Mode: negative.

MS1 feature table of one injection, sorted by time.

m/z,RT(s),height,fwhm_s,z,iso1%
146.941,387,1.7e1,4,-,-
112.987,388,8.1e0,11,-,-
125.931,388,6.1e0,4,-,-
115.920,388,2.5e1,3,-,-
183.012,388,1.6e1,4,-,-
172.860,388,5.4e0,5,-,-
239.910,389,3.0e0,4,-,-
145.931,389,1.0e1,6,-,-
605.327,390,1.8e1,3,-,-
144.928,390,9.9e0,3,-,-
115.918,390,2.3e1,4,-,-
134.984,390,8.1e0,3,-,-
521.323,390,7.1e0,9,-,-
753.358,391,5.1e0,3,-,-
480.113,392,1.1e1,5,-,-
605.352,392,2.1e1,6,-,-
619.326,392,5.3e0,5,-,-
206.975,393,1.6e1,4,-,-
218.876,393,6.1e0,5,-,-
493.088,393,5.8e0,4,-,-
103.922,394,1.3e1,3,-,-
118.992,394,6.0e0,4,-,-
225.109,395,1.5e1,7,-,-
100.934,395,1.5e1,4,-,-
135.900,395,9.1e0,4,-,-
478.111,396,3.5e1,3,-,-
183.015,396,2.6e1,4,-,-
739.201,396,6.1e0,4,-,-
162.835,397,5.7e0,6,-,-
123.902,398,8.1e0,4,-,-
206.968,398,1.9e1,10,-,-
561.332,398,1.1e1,5,-,-
145.927,399,1.2e1,8,-,-
492.100,399,2.4e1,6,-,-
102.946,399,2.4e1,6,-,-
100.929,399,1.1e1,5,-,-
446.145,399,9.1e0,4,-,-
125.931,400,4.1e0,4,-,-
117.931,400,1.3e1,5,-,-
157.862,400,7.1e0,6,-,-
125.874,401,2.3e1,10,-,-
103.919,401,1.3e1,10,-,-
117.924,403,1.1e1,5,-,-
101.939,403,9.3e0,7,-,-
165.902,403,7.1e0,3,-,-
141.868,404,4.1e0,4,-,-
543.311,404,1.5e1,4,-,-
143.987,404,4.3e0,4,-,-
677.139,405,1.1e1,5,-,-
118.995,405,6.1e0,6,-,-
133.009,405,3.0e0,3,-,-
118.956,406,4.1e0,5,-,-
645.229,406,1.0e1,5,-,-
190.931,406,8.2e0,4,-,-
112.982,406,6.1e0,7,-,-
153.872,406,4.1e0,4,-,-
125.875,407,2.2e1,5,-,-
118.991,407,8.1e0,6,-,-
646.264,407,4.1e0,5,-,-
178.976,407,1.5e1,4,-,-
112.988,407,7.1e0,8,-,-
206.972,408,2.5e1,10,-,-
103.921,408,1.7e1,5,-,-
144.918,408,9.1e0,10,-,-
206.975,409,1.7e1,6,-,-
146.936,410,2.1e1,14,-,-
160.842,410,7.1e0,3,-,-
183.015,411,1.6e1,5,-,-
603.341,411,1.3e1,5,-,-
174.876,412,1.0e1,6,-,-
178.973,412,8.1e0,4,-,-
445.134,414,2.9e1,5,-,-
187.972,414,6.1e0,3,-,-
793.379,414,5.1e0,3,-,-
134.895,415,1.0e1,4,-,-
125.926,415,8.1e0,6,-,-
127.869,416,1.1e1,4,-,-
112.983,416,7.1e0,4,-,-
206.972,416,2.6e1,7,-,-
146.939,417,1.6e1,5,-,-
492.095,417,1.2e1,8,-,-
100.931,417,1.5e1,14,-,-
112.987,418,7.1e0,5,-,-
174.883,419,7.8e0,6,-,-
105.934,419,3.0e0,5,-,-
197.808,420,6.4e0,5,-,-
145.926,420,1.6e1,5,-,-
118.929,420,6.1e0,6,-,-
190.919,421,6.1e0,3,-,-
115.920,422,2.8e1,36,-,-
187.979,422,6.1e0,7,-,-
146.933,423,1.1e1,3,-,-
101.937,423,9.3e0,6,-,-
155.870,423,7.1e0,3,-,-
127.868,424,1.5e1,6,-,-
141.870,424,6.1e0,8,-,-
172.864,424,6.1e0,3,-,-
135.909,424,5.2e0,4,-,-
183.010,425,1.5e1,6,-,-
134.986,425,1.1e1,7,-,-
114.934,425,8.1e0,4,-,-
146.938,425,1.6e1,4,-,-
178.979,426,1.1e1,5,-,-
113.931,426,3.0e0,5,-,-
127.866,428,9.1e0,6,-,-
129.871,428,6.5e0,6,-,-
162.836,428,8.1e0,5,-,-
262.858,429,9.1e0,4,-,-
190.924,429,8.1e0,4,-,-
117.930,430,1.6e1,6,-,-
125.927,430,1.3e1,2,-,-
114.928,430,7.6e0,4,-,-
197.804,430,6.1e0,5,-,-
160.841,430,5.3e0,4,-,-
101.943,430,7.1e0,3,-,-
206.972,431,2.0e1,10,-,-
145.932,431,1.4e1,7,-,-
118.928,431,7.1e0,9,-,-
122.888,431,4.1e0,4,-,-
135.902,431,1.2e1,4,-,-
143.866,431,3.0e0,6,-,-
118.988,432,5.1e0,3,-,-
102.948,433,2.8e1,34,-,-
112.982,433,1.1e1,6,-,-
183.013,434,1.1e1,4,-,-
125.873,434,2.5e1,12,-,-
100.935,434,1.9e1,5,-,-
103.918,434,1.4e1,10,-,-
118.993,434,8.1e0,4,-,-
153.874,434,5.6e0,5,-,-
115.921,435,2.3e1,6,-,-
112.988,435,6.1e0,5,-,-
117.926,436,1.6e1,5,-,-
199.856,436,5.1e0,8,-,-
134.890,436,1.1e1,6,-,-
123.899,436,8.4e0,5,-,-
183.018,437,1.3e1,6,-,-
155.864,437,4.1e0,4,-,-
160.842,438,1.2e1,3,-,-
425.094,438,5.1e0,3,-,-
218.867,438,7.1e0,10,-,-
217.853,439,1.6e1,5,-,-
114.937,439,7.1e0,5,-,-
151.874,440,6.1e0,3,-,-
206.972,441,2.3e1,4,-,-
102.948,441,2.3e1,12,-,-
173.865,441,1.0e1,3,-,-
146.886,441,4.1e0,6,-,-
127.868,441,1.5e1,4,-,-
112.983,441,8.1e0,6,-,-
101.936,441,6.1e0,3,-,-
172.829,441,5.8e0,5,-,-
170.825,441,5.5e0,5,-,-
183.015,442,1.1e1,6,-,-
123.903,442,1.1e1,5,-,-
145.932,442,1.0e1,6,-,-
115.918,442,2.8e1,4,-,-
458.140,442,1.8e1,4,-,-
225.889,443,4.1e0,6,-,-
125.929,444,8.1e0,3,-,-
127.871,445,2.2e1,3,-,-
477.104,445,7.1e0,3,-,-
100.930,445,1.7e1,12,-,-
152.894,445,6.1e0,4,-,-
262.857,446,1.4e1,6,-,-
187.858,446,6.1e0,3,-,-
117.928,446,2.0e1,11,-,-
206.971,446,1.9e1,3,-,-
589.352,446,7.1e0,4,-,-
134.987,448,1.0e1,11,-,-
160.838,448,7.1e0,7,-,-
174.879,448,1.2e1,6,-,-
129.944,448,3.0e0,3,-,-
129.871,449,4.1e0,3,-,-
162.834,449,9.7e0,9,-,-
170.841,450,5.2e0,4,-,-
561.264,450,3.0e0,5,-,-
174.872,450,7.5e0,7,-,-
205.840,450,6.1e0,3,-,-
128.922,450,3.0e0,6,-,-
145.931,451,1.3e1,4,-,-
291.181,451,6.1e0,6,-,-
200.862,452,5.1e0,5,-,-
145.936,453,1.1e1,3,-,-
176.852,453,3.0e0,5,-,-
137.902,454,3.0e0,4,-,-
118.991,454,1.1e1,8,-,-
146.938,455,2.0e1,6,-,-
115.921,456,3.0e1,14,-,-
103.920,456,1.6e1,7,-,-
587.328,456,8.1e0,4,-,-
531.255,456,2.0e0,3,-,-
134.893,456,1.5e1,12,-,-
122.894,456,9.0e0,5,-,-
144.922,457,1.2e1,9,-,-
164.836,457,5.1e0,5,-,-
112.983,457,7.1e0,5,-,-
186.865,457,3.0e0,3,-,-
102.950,458,2.6e1,7,-,-
162.985,458,1.9e1,4,-,-
152.891,458,3.0e0,4,-,-
144.875,458,3.0e0,4,-,-
136.868,459,4.1e0,5,-,-
100.927,459,1.8e1,4,-,-
174.877,459,1.7e1,5,-,-
187.849,459,4.6e0,5,-,-
124.895,459,3.0e0,2,-,-
206.965,460,1.7e1,5,-,-
125.928,460,1.1e1,12,-,-
153.867,460,4.1e0,10,-,-
117.927,460,2.4e1,5,-,-
134.986,460,1.7e1,6,-,-
183.008,460,1.0e1,6,-,-
118.992,460,7.1e0,6,-,-
263.865,460,4.1e0,5,-,-
162.836,461,1.1e1,4,-,-
145.926,461,1.1e1,6,-,-
179.853,461,3.0e0,5,-,-
189.864,461,3.0e0,4,-,-
162.981,462,1.5e1,9,-,-
146.941,462,1.8e1,4,-,-
170.881,462,3.1e0,5,-,-
100.933,463,2.6e1,5,-,-
117.929,463,1.7e1,8,-,-
178.977,463,1.2e1,6,-,-
160.897,463,5.1e0,6,-,-
165.899,463,5.1e0,6,-,-
122.893,464,9.0e0,4,-,-
198.860,464,4.1e0,4,-,-
102.947,465,2.8e1,15,-,-
492.096,465,6.1e0,6,-,-
125.872,466,2.8e1,13,-,-
103.917,466,1.5e1,6,-,-
160.845,466,1.0e1,5,-,-
180.898,466,3.0e0,4,-,-
172.864,466,1.4e1,7,-,-
218.864,466,1.0e1,5,-,-
114.933,466,1.0e1,5,-,-
157.862,466,6.4e0,4,-,-
146.899,466,5.1e0,5,-,-
197.872,467,5.1e0,4,-,-
128.932,467,2.0e0,5,-,-
123.903,467,8.1e0,3,-,-
601.287,467,3.0e0,7,-,-
636.628,467,2.0e0,6,-,-
122.891,468,7.2e0,5,-,-
272.789,468,4.1e0,4,-,-
127.870,468,2.1e1,3,-,-
128.876,468,6.1e0,4,-,-
123.881,470,4.1e0,4,-,-
102.947,470,2.5e1,8,-,-
159.856,470,7.1e0,4,-,-
178.975,470,7.1e0,2,-,-
170.831,471,8.3e0,4,-,-
165.900,471,5.0e0,5,-,-
134.893,472,2.1e1,8,-,-
134.986,472,1.3e1,6,-,-
125.875,472,3.6e1,12,-,-
157.865,472,6.1e0,6,-,-
113.932,472,5.0e0,3,-,-
405.260,472,4.1e0,6,-,-
126.882,472,3.0e0,3,-,-
112.984,473,8.1e0,3,-,-
188.897,473,4.3e0,5,-,-
206.973,473,2.4e1,8,-,-
100.930,473,2.3e1,10,-,-
187.853,473,6.1e0,4,-,-
378.764,473,4.5e0,6,-,-
181.892,473,4.1e0,4,-,-
103.923,474,1.6e1,9,-,-
262.868,474,7.1e0,7,-,-
587.317,474,4.1e0,4,-,-
887.475,474,3.0e0,4,-,-
177.837,474,2.0e0,3,-,-
127.871,474,2.1e1,4,-,-
469.753,474,5.1e0,4,-,-
151.884,474,5.1e0,6,-,-
114.931,475,9.6e0,4,-,-
182.870,475,5.1e0,5,-,-
463.761,475,3.0e0,4,-,-
558.072,475,2.0e0,4,-,-
187.980,475,5.1e0,6,-,-
129.938,475,2.0e0,5,-,-
125.871,477,2.1e1,6,-,-
125.931,477,1.0e1,4,-,-
183.014,478,1.0e1,4,-,-
135.902,478,6.1e0,3,-,-
180.858,478,7.2e0,3,-,-
136.904,478,4.8e0,5,-,-
174.874,479,1.5e1,6,-,-
134.897,479,1.4e1,6,-,-
677.152,480,3.0e0,5,-,-
173.870,480,2.2e1,6,-,-
563.097,482,2.0e1,4,-,-
178.976,483,1.1e1,7,-,-
129.874,483,5.1e0,4,-,-
160.918,484,5.1e0,4,-,-
207.830,484,5.1e0,7,-,-
114.936,485,1.3e1,10,-,-
165.904,485,5.1e0,7,-,-
178.866,485,4.1e0,4,-,-
161.861,485,1.0e1,6,-,-
174.884,485,6.1e0,2,-,-
101.940,486,8.1e0,3,-,-
189.852,486,3.0e0,5,-,-
183.014,487,1.4e1,5,-,-
134.894,487,1.2e1,4,-,-
123.906,487,7.9e0,8,-,-
147.892,487,6.1e0,7,-,-
123.901,488,1.0e1,5,-,-
100.932,488,2.2e1,13,-,-
128.930,488,3.0e0,3,-,-
178.973,489,1.2e1,4,-,-
562.111,489,1.1e1,7,-,-
123.876,489,6.2e0,3,-,-
127.871,489,2.4e1,13,-,-
262.854,489,7.8e0,6,-,-
162.838,490,1.5e1,4,-,-
145.929,490,1.3e1,11,-,-
168.843,490,6.1e0,4,-,-
545.300,490,3.0e0,5,-,-
162.983,490,1.3e1,12,-,-
135.902,490,9.1e0,4,-,-
122.892,490,6.1e0,13,-,-
153.868,490,6.1e0,5,-,-
112.982,491,5.1e0,4,-,-
141.866,492,7.1e0,2,-,-
160.845,493,1.8e1,4,-,-
168.837,494,9.1e0,5,-,-
262.859,494,8.6e0,6,-,-
118.936,494,6.1e0,6,-,-
161.866,495,1.0e1,9,-,-
217.862,495,9.1e0,5,-,-
198.862,495,4.1e0,4,-,-
134.986,496,1.3e1,5,-,-
118.991,496,1.2e1,6,-,-
136.896,496,9.0e0,6,-,-
187.853,496,8.6e0,6,-,-
103.920,497,1.3e1,7,-,-
125.922,497,1.1e1,4,-,-
206.973,497,1.9e1,7,-,-
159.866,497,9.1e0,2,-,-
176.830,497,4.1e0,4,-,-
181.844,497,3.0e0,4,-,-
144.921,498,1.2e1,6,-,-
509.229,498,5.1e0,3,-,-
163.909,498,4.1e0,5,-,-
917.431,498,3.0e0,4,-,-
205.911,498,2.0e0,4,-,-
149.906,498,2.0e0,4,-,-
162.839,499,1.3e1,4,-,-
197.803,499,9.4e0,6,-,-
469.782,499,4.1e0,6,-,-
146.933,500,1.1e1,5,-,-
127.870,500,2.7e1,16,-,-
217.850,500,9.5e0,4,-,-
118.930,500,6.6e0,6,-,-
130.889,500,4.1e0,3,-,-
134.892,501,1.4e1,6,-,-
103.917,501,1.3e1,6,-,-
151.878,501,8.1e0,5,-,-
272.787,501,5.9e0,4,-,-
118.898,502,4.1e0,3,-,-
134.989,502,1.6e1,5,-,-
262.860,502,8.1e0,4,-,-
142.942,502,4.1e0,5,-,-
125.875,503,3.6e1,23,-,-
117.929,503,2.3e1,5,-,-
1067.391,503,2.0e0,5,-,-
183.012,503,1.2e1,5,-,-
225.805,503,2.0e0,7,-,-
100.932,504,2.2e1,17,-,-
178.980,504,1.2e1,9,-,-
112.987,504,7.1e0,7,-,-
509.225,504,5.1e0,4,-,-
713.335,504,2.0e0,3,-,-
205.839,505,1.0e1,6,-,-
161.860,505,7.1e0,5,-,-
425.102,505,6.1e0,5,-,-
178.852,505,3.0e0,5,-,-
103.920,506,1.7e1,7,-,-
136.886,506,8.1e0,4,-,-
129.864,506,5.1e0,6,-,-
207.832,506,1.2e1,7,-,-
118.992,506,8.1e0,7,-,-
179.842,506,8.1e0,9,-,-
112.987,506,7.1e0,7,-,-
127.931,506,6.1e0,5,-,-
170.835,507,1.0e1,7,-,-
187.970,507,5.1e0,4,-,-
272.784,507,4.1e0,4,-,-
228.806,507,3.0e0,5,-,-
162.835,507,1.8e1,6,-,-
144.917,507,1.7e1,4,-,-
153.874,507,7.1e0,4,-,-
180.858,507,6.1e0,4,-,-
160.841,508,1.6e1,3,-,-
146.937,508,1.6e1,8,-,-
216.848,508,5.1e0,4,-,-
205.846,508,7.1e0,3,-,-
